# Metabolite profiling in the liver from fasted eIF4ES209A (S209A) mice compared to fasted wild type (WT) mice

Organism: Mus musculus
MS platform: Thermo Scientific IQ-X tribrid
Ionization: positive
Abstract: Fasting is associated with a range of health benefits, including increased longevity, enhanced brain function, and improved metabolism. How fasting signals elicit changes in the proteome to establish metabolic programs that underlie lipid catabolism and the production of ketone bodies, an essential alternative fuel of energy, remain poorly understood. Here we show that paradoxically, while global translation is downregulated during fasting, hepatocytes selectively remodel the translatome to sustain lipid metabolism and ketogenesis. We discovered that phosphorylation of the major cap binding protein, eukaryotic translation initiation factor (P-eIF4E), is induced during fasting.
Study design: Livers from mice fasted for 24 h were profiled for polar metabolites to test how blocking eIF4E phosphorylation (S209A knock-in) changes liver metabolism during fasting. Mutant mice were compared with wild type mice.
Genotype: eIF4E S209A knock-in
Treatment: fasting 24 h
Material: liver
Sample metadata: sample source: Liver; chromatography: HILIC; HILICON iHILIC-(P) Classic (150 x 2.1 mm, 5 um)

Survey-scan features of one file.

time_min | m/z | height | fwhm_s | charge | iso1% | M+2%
3.48 | 224.128 | 6.6e4 | 36 | - | - | -
3.48 | 295.167 | 6.4e4 | 21 | - | - | -
3.48 | 314.306 | 6.2e4 | 10 | - | - | -
3.48 | 478.323 | 5.5e4 | 15 | - | - | -
3.48 | 288.156 | 5.4e4 | 21 | - | - | -
3.48 | 127.073 | 5.3e4 | 39 | - | - | -
3.48 | 279.159 | 5.1e4 | 21 | - | - | -
3.48 | 828.552 | 5.0e4 | 15 | - | - | -
3.48 | 186.222 | 4.9e4 | 28 | - | - | -
3.48 | 228.123 | 4.8e4 | 16 | - | - | -
3.48 | 222.099 | 4.5e4 | 8 | - | - | -
3.48 | 366.212 | 4.5e4 | 33 | - | - | -
3.48 | 200.128 | 4.5e4 | 43 | - | - | -
3.48 | 213.114 | 4.5e4 | 22 | - | - | -
3.48 | 131.118 | 4.4e4 | 21 | - | - | -
3.48 | 460.343 | 4.3e4 | 15 | - | - | -
3.48 | 434.197 | 4.2e4 | 15 | - | - | -
3.48 | 264.196 | 4.1e4 | 37 | - | - | -
3.48 | 163.133 | 4.1e4 | 73 | - | - | -
3.48 | 240.171 | 4.1e4 | 16 | - | - | -
3.48 | 238.108 | 3.9e4 | 15 | - | - | -
3.48 | 94.065 | 3.8e4 | 27 | - | - | -
3.48 | 204.124 | 3.8e4 | 24 | - | - | -
3.48 | 139.087 | 3.6e4 | 80 | - | - | -
3.48 | 98.060 | 3.6e4 | 42 | - | - | -
3.48 | 221.116 | 3.6e4 | 20 | - | - | -
3.51 | 288.181 | 5.5e5 | 13 | 1 | 10 | -
3.51 | 205.118 | 2.5e5 | 19 | - | - | -
3.51 | 172.116 | 2.2e5 | 110 | - | - | -
3.51 | 240.113 | 1.1e5 | 12 | - | - | -
3.51 | 444.385 | 1.1e5 | 15 | - | - | -
3.51 | 255.072 | 1.0e5 | 16 | - | - | -
3.51 | 240.117 | 9.4e4 | 12 | - | - | -
3.51 | 248.164 | 7.5e4 | 33 | - | - | -
3.51 | 230.085 | 6.6e4 | 9 | - | - | -
3.51 | 227.103 | 5.8e4 | 18 | - | - | -
3.51 | 790.538 | 4.6e4 | 21 | - | - | -
3.51 | 286.202 | 4.4e4 | 15 | - | - | -
3.51 | 328.212 | 4.2e4 | 15 | - | - | -
3.51 | 206.103 | 3.8e4 | 21 | - | - | -
3.53 | 199.181 | 4.3e5 | 118 | - | - | -
3.53 | 446.400 | 3.6e5 | 16 | 1 | 25 | -
3.53 | 250.051 | 3.3e5 | 22 | - | - | -
3.53 | 92.037 | 2.3e5 | 95 | - | - | -
3.53 | 189.114 | 2.0e5 | 66 | - | - | -
3.53 | 370.247 | 1.8e5 | 16 | - | - | -
3.53 | 212.165 | 1.5e5 | 22 | - | - | -
3.53 | 313.177 | 1.3e5 | 21 | - | - | -
3.53 | 187.127 | 1.2e5 | 68 | 1 | 21 | -
3.53 | 289.140 | 1.1e5 | 15 | - | - | -
3.53 | 174.113 | 1.1e5 | 10 | - | - | -
3.53 | 172.153 | 1.1e5 | 103 | - | - | -
3.53 | 271.167 | 1.0e5 | 18 | - | - | -
3.53 | 84.044 | 9.7e4 | 15 | - | - | -
3.53 | 264.144 | 9.4e4 | 22 | - | - | -
3.53 | 129.066 | 8.9e4 | 58 | - | - | -
3.53 | 246.134 | 7.8e4 | 21 | - | - | -
3.53 | 445.166 | 7.6e4 | 13 | - | - | -
3.53 | 127.050 | 7.1e4 | 19 | - | - | -
3.53 | 225.085 | 7.0e4 | 15 | - | - | -
3.53 | 123.079 | 6.5e4 | 81 | - | - | -
3.53 | 194.998 | 6.2e4 | 15 | - | - | -
3.53 | 367.172 | 6.0e4 | 10 | - | - | -
3.53 | 405.201 | 5.9e4 | 16 | - | - | -
3.53 | 308.186 | 5.3e4 | 18 | - | - | -
3.53 | 149.023 | 5.2e4 | 68 | - | - | -
3.53 | 458.364 | 5.0e4 | 25 | - | - | -
3.53 | 117.066 | 4.9e4 | 25 | - | - | -
3.53 | 227.139 | 4.6e4 | 19 | - | - | -
3.53 | 164.092 | 4.5e4 | 7 | - | - | -
3.53 | 165.991 | 4.5e4 | 40 | - | - | -
3.53 | 82.053 | 4.2e4 | 107 | - | - | -
3.53 | 126.055 | 4.0e4 | 100 | - | - | -
3.53 | 346.224 | 3.9e4 | 9 | - | - | -
3.53 | 130.159 | 3.9e4 | 74 | - | - | -
3.53 | 252.075 | 3.9e4 | 12 | - | - | -
3.53 | 209.165 | 3.9e4 | 37 | - | - | -
3.56 | 323.145 | 3.9e5 | 13 | 1 | 12 | -
3.56 | 365.208 | 2.0e5 | 28 | - | - | -
3.56 | 283.140 | 1.7e5 | 13 | - | - | -
3.56 | 371.317 | 1.5e5 | 15 | 1 | 18 | -
3.56 | 310.202 | 1.2e5 | 22 | - | - | -
3.56 | 143.082 | 1.0e5 | 22 | - | - | -
3.56 | 345.128 | 9.3e4 | 9 | - | - | -
3.56 | 318.117 | 9.0e4 | 13 | - | - | -
3.56 | 241.155 | 8.1e4 | 37 | - | - | -
3.56 | 430.390 | 6.7e4 | 13 | - | - | -
3.56 | 486.282 | 6.1e4 | 15 | - | - | -
3.56 | 129.102 | 4.7e4 | 12 | - | - | -
3.56 | 272.151 | 4.5e4 | 30 | - | - | -
3.56 | 151.097 | 3.9e4 | 10 | - | - | -
3.58 | 74.096 | 2.9e5 | 145 | - | - | -
3.58 | 273.060 | 2.1e5 | 12 | - | - | -
3.58 | 289.034 | 1.8e5 | 10 | - | - | -
3.58 | 354.142 | 1.5e5 | 10 | - | - | -
3.58 | 250.119 | 1.5e5 | 73 | - | - | -
3.58 | 194.118 | 1.5e5 | 67 | - | - | -
3.58 | 193.002 | 1.0e5 | 64 | - | - | -
3.58 | 157.097 | 8.5e4 | 43 | - | - | -
3.58 | 233.067 | 6.6e4 | 10 | - | - | -
3.58 | 228.102 | 6.5e4 | 13 | - | - | -
3.58 | 432.421 | 6.4e4 | 12 | - | - | -
3.58 | 186.113 | 5.3e4 | 18 | - | - | -
3.58 | 315.158 | 5.1e4 | 16 | - | - | -
3.58 | 768.554 | 4.2e4 | 21 | - | - | -
3.58 | 179.064 | 3.8e4 | 89 | - | - | -
3.58 | 343.198 | 3.7e4 | 21 | - | - | -
3.61 | 90.091 | 5.2e5 | 139 | 1 | 6 | -
3.61 | 101.071 | 4.5e5 | 104 | - | - | -
3.61 | 296.134 | 4.5e5 | 12 | 1 | 12 | -
3.61 | 112.087 | 2.5e5 | 40 | - | - | -
3.61 | 312.194 | 2.1e5 | 22 | - | - | -
3.61 | 353.220 | 1.8e5 | 21 | 1 | 37 | -
3.61 | 194.154 | 1.7e5 | 48 | - | - | -
3.61 | 418.281 | 1.3e5 | 15 | 1 | 32 | -
3.61 | 166.117 | 6.7e4 | 42 | - | - | -
3.61 | 278.117 | 6.2e4 | 16 | - | - | -
3.61 | 174.128 | 5.5e4 | 119 | - | - | -
3.61 | 200.184 | 5.4e4 | 101 | - | - | -
3.61 | 117.102 | 5.4e4 | 24 | - | - | -
3.61 | 332.186 | 5.0e4 | 45 | - | - | -
3.61 | 453.227 | 4.3e4 | 16 | - | - | -
3.61 | 421.185 | 4.1e4 | 9 | - | - | -
3.61 | 262.147 | 3.7e4 | 10 | - | - | -
3.61 | 371.250 | 3.6e4 | 18 | - | - | -
3.63 | 160.133 | 4.8e5 | 9 | 1 | 7 | -
3.63 | 266.139 | 3.3e5 | 12 | - | - | -
3.63 | 402.338 | 2.9e5 | 12 | 1 | 35 | -
3.63 | 230.248 | 2.9e5 | 10 | 1 | 14 | -
3.63 | 185.627 | 2.5e5 | 83 | 2 | 21 | -
3.63 | 239.139 | 2.3e5 | 37 | - | - | -
3.63 | 256.300 | 1.6e5 | 13 | 1 | 26 | -
3.63 | 257.150 | 1.5e5 | 54 | - | - | -
3.63 | 224.151 | 1.3e5 | 39 | - | - | -
3.63 | 218.121 | 1.3e5 | 13 | - | - | -
3.63 | 178.053 | 1.2e5 | 15 | - | - | -
3.63 | 198.124 | 1.1e5 | 60 | - | - | -
3.63 | 416.353 | 1.0e5 | 12 | - | - | -
3.63 | 186.124 | 1.0e5 | 37 | - | - | -
3.63 | 72.081 | 8.3e4 | 42 | - | - | -
3.63 | 418.332 | 8.1e4 | 12 | 1 | 36 | -
3.63 | 167.082 | 7.7e4 | 24 | - | - | -
3.63 | 297.160 | 7.1e4 | 37 | - | - | -
3.63 | 288.254 | 6.9e4 | 30 | - | - | -
3.63 | 228.196 | 6.5e4 | 21 | - | - | -
3.63 | 325.213 | 6.0e4 | 16 | - | - | -
3.63 | 312.130 | 5.7e4 | 10 | - | - | -
3.63 | 333.169 | 5.6e4 | 16 | - | - | -
3.63 | 204.087 | 5.4e4 | 10 | - | - | -
3.63 | 309.218 | 5.2e4 | 18 | - | - | -
3.63 | 323.197 | 4.7e4 | 15 | - | - | -
3.63 | 259.129 | 4.2e4 | 22 | - | - | -
3.63 | 155.154 | 4.1e4 | 127 | - | - | -
3.63 | 242.176 | 4.1e4 | 31 | - | - | -
3.63 | 336.193 | 4.0e4 | 21 | - | - | -
3.63 | 228.087 | 4.0e4 | 6 | - | - | -
3.63 | 188.038 | 3.9e4 | 18 | - | - | -
3.63 | 322.213 | 3.9e4 | 13 | - | - | -
3.63 | 588.234 | 3.8e4 | 10 | - | - | -
3.63 | 265.166 | 3.7e4 | 22 | - | - | -
3.63 | 254.140 | 3.6e4 | 21 | - | - | -
3.66 | 245.150 | 1.9e5 | 21 | - | - | -
3.66 | 169.134 | 1.6e5 | 58 | - | - | -
3.66 | 290.197 | 1.5e5 | 13 | - | - | -
3.66 | 328.249 | 1.3e5 | 9 | - | - | -
3.66 | 399.129 | 5.5e4 | 9 | - | - | -
3.66 | 404.353 | 5.0e4 | 22 | - | - | -
3.66 | 195.123 | 4.8e4 | 31 | - | - | -
3.66 | 445.388 | 4.4e4 | 16 | - | - | -
3.66 | 392.208 | 4.4e4 | 24 | - | - | -
3.66 | 224.103 | 4.3e4 | 19 | - | - | -
3.66 | 544.341 | 4.2e4 | 6 | - | - | -
3.66 | 70.065 | 3.8e4 | 12 | - | - | -
3.66 | 610.216 | 3.7e4 | 7 | - | - | -
3.73 | 251.114 | 6.7e4 | 21 | - | - | -
3.75 | 242.114 | 1.1e5 | 7 | - | - | -
3.75 | 373.275 | 1.0e5 | 6 | - | - | -
3.75 | 146.081 | 8.9e4 | 21 | - | - | -
3.75 | 242.285 | 5.2e4 | 31 | - | - | -
3.75 | 408.312 | 4.9e4 | 9 | - | - | -
3.75 | 305.125 | 4.2e4 | 6 | - | - | -
3.78 | 252.108 | 6.1e5 | 10 | 1 | 9 | -
3.78 | 207.080 | 5.1e5 | 7 | - | - | -
3.78 | 255.145 | 4.6e5 | 7 | 1 | 11 | -
3.78 | 233.153 | 1.9e5 | 10 | - | - | -
3.78 | 406.165 | 1.8e5 | 9 | - | - | -
3.78 | 233.114 | 1.5e5 | 7 | - | - | -
3.78 | 226.119 | 1.1e5 | 6 | - | - | -
3.78 | 274.090 | 9.6e4 | 12 | - | - | -
3.78 | 156.066 | 9.4e4 | 7 | - | - | -
3.78 | 234.098 | 8.1e4 | 12 | - | - | -
3.78 | 189.069 | 6.8e4 | 13 | - | - | -
3.78 | 280.122 | 5.5e4 | 9 | - | - | -
3.78 | 500.249 | 5.4e4 | 9 | - | - | -
3.78 | 172.133 | 4.4e4 | 7 | - | - | -
3.78 | 250.129 | 3.6e4 | 13 | - | - | -
3.80 | 246.145 | 5.5e5 | 10 | - | - | -
3.80 | 130.086 | 3.5e5 | 9 | - | - | -
3.80 | 268.077 | 2.2e5 | 13 | - | - | -
3.80 | 176.092 | 1.3e5 | 7 | - | - | -
